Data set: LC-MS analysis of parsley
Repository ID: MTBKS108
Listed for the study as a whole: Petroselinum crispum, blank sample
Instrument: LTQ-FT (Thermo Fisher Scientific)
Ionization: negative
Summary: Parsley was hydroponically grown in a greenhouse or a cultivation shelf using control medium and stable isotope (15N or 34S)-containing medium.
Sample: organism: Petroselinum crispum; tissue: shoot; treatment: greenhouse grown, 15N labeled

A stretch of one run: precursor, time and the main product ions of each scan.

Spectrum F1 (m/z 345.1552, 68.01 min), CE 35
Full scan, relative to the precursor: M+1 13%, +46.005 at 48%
High [25-100%]	183.0399,161.0896,327.2678,301.1938,281.0153
Mid [5-25%]	299.3250,309.3032,158.9867,142.9993,266.9540,304.2617,271.0173,330.1527,189.0388,314.1411,241.2546,128.8910
Low [0-5%]	112.9821

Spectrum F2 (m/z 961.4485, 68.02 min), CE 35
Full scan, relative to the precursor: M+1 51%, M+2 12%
High [25-100%]	873.3546,361.2380,597.4035,917.3831
Mid [5-25%]	829.1799,579.3602,721.4198,327.3107,711.4555,489.4369,695.2199,855.0936,563.4236,830.8648,309.2795,943.4713
Low [0-5%]	899.5096,555.5228

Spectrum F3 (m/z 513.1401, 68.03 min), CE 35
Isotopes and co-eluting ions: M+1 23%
High [25-100%]	349.1909,469.3113,163.0711
Mid [5-25%]	467.3383,493.0914,466.4422,495.3845,481.2667
Low [0-5%]	427.0518,437.8332,259.3242,498.1558,307.3372,214.9680,363.3970,475.1808,325.1413,395.3135

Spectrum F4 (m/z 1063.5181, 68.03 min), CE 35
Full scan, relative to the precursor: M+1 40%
High [25-100%]	1045.4034,1001.5771,947.0847,1027.4192
Mid [5-25%]	725.6448,933.2914,983.6675,841.2634,753.2926,989.6687,491.4427,724.8442,983.0001,763.4977,732.4233,821.6481,1004.3087,1019.5173

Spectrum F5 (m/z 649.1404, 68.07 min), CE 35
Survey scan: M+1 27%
High [25-100%]	607.3160,604.7755,471.4453,633.3193,605.7193,636.1875,591.2236,519.3950
Mid [5-25%]	447.5308,543.1042,489.5954,609.4299,454.9243,574.8046,571.6888,611.0309,567.0132,555.4257

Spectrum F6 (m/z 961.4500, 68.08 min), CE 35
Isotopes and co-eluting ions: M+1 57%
High [25-100%]	873.4142,597.3353,361.2022,829.3228
Mid [5-25%]	917.3174,579.3745,721.3882,327.3773,943.4462,371.2063,503.3549,685.2341
Low [0-5%]	899.4299,729.3508,796.8704,343.2897,641.2662,885.4093

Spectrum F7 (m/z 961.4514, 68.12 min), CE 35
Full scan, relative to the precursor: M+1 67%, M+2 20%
High [25-100%]	873.4476,917.2531,361.1315
Mid [5-25%]	597.4266,943.2596,721.4560,855.5644,343.2798,309.2611,729.3712,371.2232,387.2571,502.9839,517.2930,795.3577,917.9557,829.8279,381.0541

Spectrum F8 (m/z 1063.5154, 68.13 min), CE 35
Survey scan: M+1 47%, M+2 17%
High [25-100%]	1045.2468,1001.4741,1027.3215,309.0618,725.3791
Mid [5-25%]	377.1872,1019.2090,1009.2607,837.0985,358.9786,769.5500,983.3350,933.0852,351.1915,963.4021,1003.8577,933.8890,965.2731

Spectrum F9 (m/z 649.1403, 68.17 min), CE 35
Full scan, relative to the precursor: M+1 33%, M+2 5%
High [25-100%]	606.2552
Mid [5-25%]	605.3469,631.6651,604.3914,572.2454,443.2744
Low [0-5%]	463.2955,365.9219,299.2063,601.9320,590.2209,566.1391,409.0801,632.3729

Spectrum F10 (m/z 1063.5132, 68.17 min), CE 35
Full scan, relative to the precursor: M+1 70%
High [25-100%]	1001.4487,1045.4172,1027.4316,1019.3789,309.0995
Mid [5-25%]	667.0448,1008.8636,725.0370,983.1909,351.2367,1035.0392,751.7280,1016.1865
Low [0-5%]	755.2653,903.5736,563.4912,725.7947,827.5752

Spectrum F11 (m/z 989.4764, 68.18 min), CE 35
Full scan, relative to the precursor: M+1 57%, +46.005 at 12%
High [25-100%]	309.1258,880.6929,944.9166,955.4143,308.0257
Mid [5-25%]	632.3486,881.3695,556.6484,971.2190,291.1938,389.1030,903.3027,634.8069,471.4664

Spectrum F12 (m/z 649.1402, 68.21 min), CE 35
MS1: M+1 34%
High [25-100%]	606.2509,605.3919
Mid [5-25%]	548.0797,635.1440,631.8983,604.3724,527.3748
Low [0-5%]	308.1378,434.9246,476.1823,576.3450,532.0161,614.3710,447.3465,618.8010,432.2401,351.3452,427.0496

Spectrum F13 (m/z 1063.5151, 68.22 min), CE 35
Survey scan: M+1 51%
High [25-100%]	1046.4058,1002.5494,1028.1589,934.5752,309.1913
Mid [5-25%]	848.9912,984.0931,1010.5515,1020.6182,752.1982,787.3191,923.6760,668.2842,1001.4357,725.5629,916.7378
Low [0-5%]	898.4421,1036.4867

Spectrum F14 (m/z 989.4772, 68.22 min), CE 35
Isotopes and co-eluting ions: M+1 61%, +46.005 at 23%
High [25-100%]	880.9423,309.0478,971.2629,945.1813
Mid [5-25%]	901.3124,927.4468,920.7426,381.0900,723.3387,713.5889,631.3419,925.1593,658.5315
Low [0-5%]	397.3345,435.1722,899.4252,797.1278,575.1003

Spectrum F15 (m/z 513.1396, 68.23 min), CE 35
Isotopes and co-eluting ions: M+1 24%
High [25-100%]	349.2728,163.0971,469.2244
Mid [5-25%]	495.0569,467.1354,494.0734,325.1879,450.4067,307.3063,465.1481,444.8396,471.2619,415.2037
Low [0-5%]	473.5330,423.1555,437.3242,301.3311,377.3502

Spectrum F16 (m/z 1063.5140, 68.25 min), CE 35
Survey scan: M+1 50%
High [25-100%]	1046.4333,309.1676,1002.3661,1028.5684,1020.4048
Mid [5-25%]	726.4312,1000.9287,984.2113,787.9742,1018.1919,934.4856,309.9960,966.2512,668.0972,832.7437
Low [0-5%]	992.5553,897.9961,948.9319

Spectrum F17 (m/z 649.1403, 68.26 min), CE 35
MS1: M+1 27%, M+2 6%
High [25-100%]	606.3515,605.7034
Mid [5-25%]	604.2572,631.3266,582.1921,632.1511,596.0947,509.4114,315.1432,384.4111,613.4495,418.4617,483.3439,620.1514,589.1811,563.3525
Low [0-5%]	487.4379,570.0731

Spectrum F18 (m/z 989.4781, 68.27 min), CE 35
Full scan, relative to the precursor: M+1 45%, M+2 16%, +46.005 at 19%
High [25-100%]	880.8759,309.0904,399.4075,887.8605,943.5370,937.2405
Mid [5-25%]	308.2070,945.5322,927.2108

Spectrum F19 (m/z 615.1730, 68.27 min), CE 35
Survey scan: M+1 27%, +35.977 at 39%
High [25-100%]	469.2725,427.2921,471.1308,571.0718,597.3281,513.0652
Mid [5-25%]	307.0590,554.2260,425.0028,508.8450,553.4700,596.5187,288.9780,349.2830,569.3588,585.1757,401.0875,579.1801

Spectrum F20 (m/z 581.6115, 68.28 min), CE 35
High [25-100%]	281.2088,451.3154,535.2657,545.2541,537.7180,563.1559,497.0527,243.2892,431.3452,354.7781,493.2281,441.5156,527.6025,554.5810,331.3163,536.9787,307.0777,299.3615

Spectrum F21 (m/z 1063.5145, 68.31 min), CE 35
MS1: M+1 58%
High [25-100%]	1046.4287,1002.2911,310.1743,308.9217
Mid [5-25%]	1028.3002,1020.7295,940.7407,1012.6520,962.2832,1004.0732,984.4949,685.8383,934.4097,788.1079,897.3368,439.6627,726.2632,999.8715

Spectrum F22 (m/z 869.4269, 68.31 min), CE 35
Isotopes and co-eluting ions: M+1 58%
High [25-100%]	781.4553,505.2200
Mid [5-25%]	737.5115,851.1794,269.2987,637.2966,807.4309,825.2912,619.1043,707.3538,782.6588
Low [0-5%]	763.4393,487.3450,531.4166,587.2024,575.7236,249.2752,789.4124

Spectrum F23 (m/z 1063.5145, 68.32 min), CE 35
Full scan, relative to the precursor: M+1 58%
High [25-100%]	1047.2605,1029.1383,308.9337,1003.4163,753.3578,605.6614,547.1168,635.0476,771.3285
Mid [5-25%]	351.2094,459.2968,690.4371,713.2395,899.6776,544.7954,1019.2622,1031.5964,473.2209

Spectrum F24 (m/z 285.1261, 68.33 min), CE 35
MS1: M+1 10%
High [25-100%]	267.0850,241.2064
Mid [5-25%]	269.2198,227.1183,211.1504,223.1383,239.2425
Low [0-5%]	152.9368,257.0229,225.2248,163.0117,270.1636,185.1394,267.9978,217.0483,92.9840,205.2372

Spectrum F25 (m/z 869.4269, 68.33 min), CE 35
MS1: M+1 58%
High [25-100%]	782.4600
Mid [5-25%]	738.3889,781.6430,826.2570,269.1553,505.2254,506.2618,764.4125,594.4263,742.9491,852.4941
Low [0-5%]	809.2189,709.7005,808.4742,708.4055,785.9688,295.0544,765.4528

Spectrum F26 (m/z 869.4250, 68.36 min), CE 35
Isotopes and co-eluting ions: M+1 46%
High [25-100%]	781.3871
Mid [5-25%]	737.4363,505.3313,851.3348,825.2689,269.1968,637.2833,807.3799,763.4866,487.1200
Low [0-5%]	707.1254,531.2868,295.1801,782.2883,619.5907,549.3778

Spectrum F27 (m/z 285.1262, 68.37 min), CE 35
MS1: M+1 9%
High [25-100%]	267.0582,241.1599,269.1036
Mid [5-25%]	223.2198,270.0700
Low [0-5%]	239.1207,248.9418,175.1445,179.1454,213.2288,257.0695

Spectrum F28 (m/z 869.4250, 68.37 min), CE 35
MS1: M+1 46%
High [25-100%]	782.5504
Mid [5-25%]	781.7689,506.3179,738.5391,764.2171,505.2661,826.3139,808.3062,531.9765,737.9077,637.5853,780.9203,852.3547,638.3040
Low [0-5%]	707.4739,620.2897,269.2256,504.3579

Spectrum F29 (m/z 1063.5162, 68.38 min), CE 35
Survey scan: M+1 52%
High [25-100%]	1047.5145,1021.4846,1029.4225,1003.1981,935.2249,309.1467,1015.2382,562.9360,945.7823,917.6320,872.9001,921.9369,894.8982
Mid [5-25%]	1011.4813,311.1480,764.9480,632.0936,987.3916

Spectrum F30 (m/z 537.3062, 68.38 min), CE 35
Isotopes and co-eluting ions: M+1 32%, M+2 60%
High [25-100%]	231.1592
Mid [5-25%]	519.4354,443.2010,491.3854
Low [0-5%]	493.7374,492.9028,423.2303,505.4351,359.2685,296.9951,483.3093,468.4745,333.2864,501.2885,461.3845,521.9295

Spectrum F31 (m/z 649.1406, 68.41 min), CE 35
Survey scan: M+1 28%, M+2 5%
High [25-100%]	605.3031
Mid [5-25%]	631.0350
Low [0-5%]	589.2477,628.8380,604.2645

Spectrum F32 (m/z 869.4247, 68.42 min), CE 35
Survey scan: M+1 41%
High [25-100%]	781.4017
Mid [5-25%]	505.2720,737.4194,851.5017,825.1407,269.2108
Low [0-5%]	249.2013,763.3292,807.3149,782.3531,707.4069,637.3755,531.2911,487.5410,549.3209,825.7550

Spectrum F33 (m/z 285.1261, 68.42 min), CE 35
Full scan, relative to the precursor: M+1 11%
High [25-100%]	267.0492,241.2020
Mid [5-25%]	269.2234,223.2039,270.2490,239.1337,256.9999,181.1529
Low [0-5%]	243.0905,213.1819,194.7911,152.8625,245.2032,182.8649,225.2379,124.0597,154.0103,147.1491

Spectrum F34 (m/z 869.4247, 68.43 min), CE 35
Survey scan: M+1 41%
High [25-100%]	782.4918,852.3565
Mid [5-25%]	738.5595,826.3538,808.5795,505.2391,506.2404,807.8936,638.1545,750.7194,720.2587,268.8869,796.4406,251.2250,781.1923,764.6655,250.2740,270.1446

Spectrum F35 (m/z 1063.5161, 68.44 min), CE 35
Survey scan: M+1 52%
High [25-100%]	1047.3019,1003.3494,309.1086,1021.3345
Mid [5-25%]	985.2701,770.1660,310.1085,311.2206,888.8884,951.6981,1029.5531,669.4777,989.3362,611.7278,724.1852,805.5277

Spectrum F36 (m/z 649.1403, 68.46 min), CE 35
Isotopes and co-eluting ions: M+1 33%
High [25-100%]	605.2742
Mid [5-25%]	560.4981
Low [0-5%]	603.3156,631.2531,602.6882,588.2261,515.1019

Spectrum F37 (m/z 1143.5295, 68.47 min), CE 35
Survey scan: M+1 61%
High [25-100%]	1125.3225,867.3392,1013.4485
Mid [5-25%]	1081.1207,868.3488,1099.5144,1107.3009
Low [0-5%]	969.4325,817.1228,823.5710,1049.1201,740.5331,955.7864

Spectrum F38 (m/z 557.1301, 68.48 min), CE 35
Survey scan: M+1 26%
High [25-100%]	513.1580
Low [0-5%]	538.9985,468.9238,349.0485,535.1385

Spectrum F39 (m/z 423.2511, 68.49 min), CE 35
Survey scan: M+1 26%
High [25-100%]	255.2576

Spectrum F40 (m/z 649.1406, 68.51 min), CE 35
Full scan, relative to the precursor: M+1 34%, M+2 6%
High [25-100%]	605.0880
Low [0-5%]	631.3361,607.0012,617.5240,602.5254

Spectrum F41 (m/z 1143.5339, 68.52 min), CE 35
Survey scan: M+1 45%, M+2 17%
High [25-100%]	867.4594,1125.3950,1013.4746
Mid [5-25%]	1049.2847,866.8546,868.4893,1107.3547
Low [0-5%]	849.5004,1063.5039,1081.2479,589.1282,995.5916,1099.6115,955.5439,963.4500,923.3046,1128.8893

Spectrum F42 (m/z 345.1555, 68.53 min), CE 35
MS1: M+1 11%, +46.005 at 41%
High [25-100%]	183.1146,327.3300,161.0383,280.9844
Mid [5-25%]	300.9232,285.0543,269.2373,283.2733,328.2905
Low [0-5%]	252.2671,227.1407,255.1521,257.1769,236.8400,259.1317,240.1549,299.3217,229.2736

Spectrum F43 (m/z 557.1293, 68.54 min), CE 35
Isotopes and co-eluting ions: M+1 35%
High [25-100%]	513.2086
Mid [5-25%]	349.3423
Low [0-5%]	511.2768,423.5070,471.4153,539.2763

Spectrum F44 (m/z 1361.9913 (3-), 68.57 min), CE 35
High [25-100%]	1238.9683,773.9436,1317.5623,388.8743

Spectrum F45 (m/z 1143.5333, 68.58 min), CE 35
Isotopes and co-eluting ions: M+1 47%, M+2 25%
High [25-100%]	1125.2715,867.5029,1013.5170
Mid [5-25%]	868.4493,1099.5676,545.3289,1107.4132,849.5209,995.5599
Low [0-5%]	1082.8397,981.5282,1081.3783,1063.6067,1061.4397,956.3993,1101.9138,1049.1201

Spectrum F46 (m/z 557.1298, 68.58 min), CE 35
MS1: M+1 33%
High [25-100%]	513.2578
Low [0-5%]	471.0910,512.6114,539.4133,511.2800

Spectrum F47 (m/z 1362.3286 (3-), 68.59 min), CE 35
High [25-100%]	1328.8567,1381.2913,1317.8721,1096.6287
Mid [5-25%]	1231.9551,717.4420

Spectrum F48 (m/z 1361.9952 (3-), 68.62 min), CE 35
High [25-100%]	991.8533,1238.8711,1341.8444,1332.4884,1336.0245,1343.6156
Mid [5-25%]	1335.3234

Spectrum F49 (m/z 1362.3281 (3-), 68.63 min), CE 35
High [25-100%]	1323.2262,1697.1503,1290.1459,777.5510

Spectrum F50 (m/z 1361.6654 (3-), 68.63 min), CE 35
High [25-100%]	1050.2979,1299.1948,1273.6178

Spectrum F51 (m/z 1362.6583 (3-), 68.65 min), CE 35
High [25-100%]	1337.2408,1819.5730
Mid [5-25%]	1352.0166,1344.2535

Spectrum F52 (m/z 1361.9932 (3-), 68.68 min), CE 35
High [25-100%]	973.1218,1029.7910,1238.8352,904.4452,1336.8330,1239.4822,1343.4460,401.0217

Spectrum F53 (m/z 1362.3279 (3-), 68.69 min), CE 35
High [25-100%]	1336.8479
Mid [5-25%]	1150.9871

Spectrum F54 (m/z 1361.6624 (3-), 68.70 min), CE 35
High [25-100%]	1321.7124,1323.3728
Mid [5-25%]	1317.6525

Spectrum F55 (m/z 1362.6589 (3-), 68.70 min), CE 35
High [25-100%]	1203.1603,1333.2427,1255.0884
Mid [5-25%]	1342.8000

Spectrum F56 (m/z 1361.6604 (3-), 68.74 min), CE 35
High [25-100%]	1333.7764,860.7739
Mid [5-25%]	1336.5254,1343.2664,731.7566

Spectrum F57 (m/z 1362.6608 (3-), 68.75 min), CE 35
High [25-100%]	1337.2498,1333.2903
Mid [5-25%]	1335.6333

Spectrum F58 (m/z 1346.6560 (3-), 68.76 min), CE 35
High [25-100%]	1321.4797,1316.5977
Mid [5-25%]	1311.4587,1306.8810,1331.2408,1320.8010,1325.8569,1296.5662,1315.4253,1317.3514,1325.0967
Low [0-5%]	1310.6201,1306.0865

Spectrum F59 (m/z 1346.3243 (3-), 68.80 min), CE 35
High [25-100%]	1321.0491,1321.6654
Mid [5-25%]	1311.3750,1330.9714,1306.4917,1325.0922,1316.2532,1316.8652,1325.8969,1296.5135,1310.7140,1315.1619
Low [0-5%]	1331.6807,1000.2441

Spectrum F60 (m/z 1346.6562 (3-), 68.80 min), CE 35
High [25-100%]	1321.4119,1316.7953
Mid [5-25%]	1331.2683,1311.2043,1306.6995,1315.5759,1325.3516,1326.0344
Low [0-5%]	1311.8911,1296.9290,1319.6797,1300.9066
